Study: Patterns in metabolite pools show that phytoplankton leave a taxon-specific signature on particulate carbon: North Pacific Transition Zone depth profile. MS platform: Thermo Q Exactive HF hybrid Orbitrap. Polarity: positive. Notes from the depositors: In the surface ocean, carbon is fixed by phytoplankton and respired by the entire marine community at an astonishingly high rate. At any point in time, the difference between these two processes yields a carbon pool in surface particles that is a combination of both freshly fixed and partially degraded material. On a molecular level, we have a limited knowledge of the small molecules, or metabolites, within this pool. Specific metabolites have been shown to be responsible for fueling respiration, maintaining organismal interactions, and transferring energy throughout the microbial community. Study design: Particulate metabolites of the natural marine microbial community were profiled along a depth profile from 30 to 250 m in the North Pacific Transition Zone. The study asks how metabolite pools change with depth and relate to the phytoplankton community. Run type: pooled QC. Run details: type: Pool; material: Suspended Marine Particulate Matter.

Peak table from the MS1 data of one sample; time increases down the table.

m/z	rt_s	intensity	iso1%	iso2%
373.963	445	1.1e5	-	-
193.155	446	2.7e5	-	-
229.166	446	1.9e5	-	-
288.192	447	2.3e5	-	-
257.149	447	1.9e5	-	-
311.965	447	1.4e5	-	-
199.093	448	2.3e5	-	-
471.016	448	1.2e5	-	-
312.910	448	8.7e4	-	-
227.489	449	2.0e5	-	-
221.035	449	1.7e5	-	-
309.967	449	1.3e5	-	-
323.175	449	7.7e4	-	-
118.205	450	1.9e5	-	-
118.039	450	1.5e5	-	-
194.887	450	1.3e5	-	-
121.094	451	2.6e5	-	-
136.087	451	2.5e5	-	-
102.055	451	1.7e5	-	-
181.108	451	7.3e4	-	-
187.127	452	1.8e5	-	-
328.624	452	1.3e5	-	-
228.123	452	1.2e5	-	-
421.200	452	7.5e4	-	-
221.898	453	1.1e5	-	-
370.234	454	7.5e4	-	-
446.168	454	6.7e4	-	-
242.150	455	2.7e5	-	-
183.077	455	1.5e5	-	-
123.092	455	1.4e5	-	-
168.077	455	1.2e5	-	-
139.123	455	1.0e5	-	-
96.058	455	9.5e4	-	-
91.030	455	7.6e4	-	-
175.098	455	6.9e4	-	-
154.080	455	6.4e4	-	-
657.254	455	5.8e4	-	-
102.034	455	5.7e4	-	-
373.093	456	2.2e5	-	-
152.082	456	1.8e5	-	-
315.158	456	1.4e5	-	-
127.062	456	1.4e5	-	-
149.082	456	1.4e5	-	-
167.093	456	1.3e5	-	-
151.087	456	1.1e5	-	-
190.098	456	8.2e4	-	-
88.051	456	8.1e4	-	-
232.119	456	7.3e4	-	-
168.113	456	7.1e4	-	-
578.274	456	6.7e4	-	-
266.223	456	6.6e4	-	-
339.921	456	5.7e4	-	-
397.912	456	5.3e4	-	-
195.113	456	5.1e4	-	-
251.985	456	5.0e4	-	-
110.080	456	4.9e4	-	-
784.237	456	4.3e4	-	-
105.045	456	4.0e4	-	-
313.176	457	1.5e5	-	-
126.078	457	1.1e5	-	-
274.057	457	7.7e4	-	-
189.113	457	7.6e4	-	-
115.123	457	7.5e4	-	-
278.211	457	6.8e4	-	-
336.180	457	6.3e4	-	-
229.118	457	6.2e4	-	-
145.097	457	5.8e4	-	-
231.124	457	5.3e4	-	-
196.075	457	4.3e4	-	-
401.090	457	3.8e4	-	-
216.085	457	3.4e4	-	-
268.104	458	2.1e5	-	-
74.061	458	1.9e5	-	-
198.076	458	1.6e5	-	-
353.207	458	7.5e4	-	-
161.092	458	7.4e4	-	-
162.103	458	6.9e4	-	-
187.004	458	5.9e4	-	-
126.075	458	5.6e4	-	-
181.097	458	5.5e4	-	-
380.173	458	5.2e4	-	-
100.051	458	5.1e4	-	-
234.918	459	2.4e5	-	-
190.108	459	2.0e5	-	-
130.967	459	1.4e5	-	-
139.050	459	8.0e4	-	-
384.221	459	7.8e4	-	-
240.142	459	6.4e4	-	-
210.076	459	5.0e4	-	-
164.093	459	3.8e4	-	-
149.071	459	3.6e4	-	-
94.547	460	8.5e4	-	-
132.965	460	6.6e4	-	-
163.075	460	5.3e4	-	-
171.084	460	4.5e4	-	-
211.144	460	4.3e4	-	-
63.058	461	5.5e4	-	-
167.045	461	4.1e4	-	-
149.060	461	3.6e4	-	-
122.006	462	5.0e4	-	-
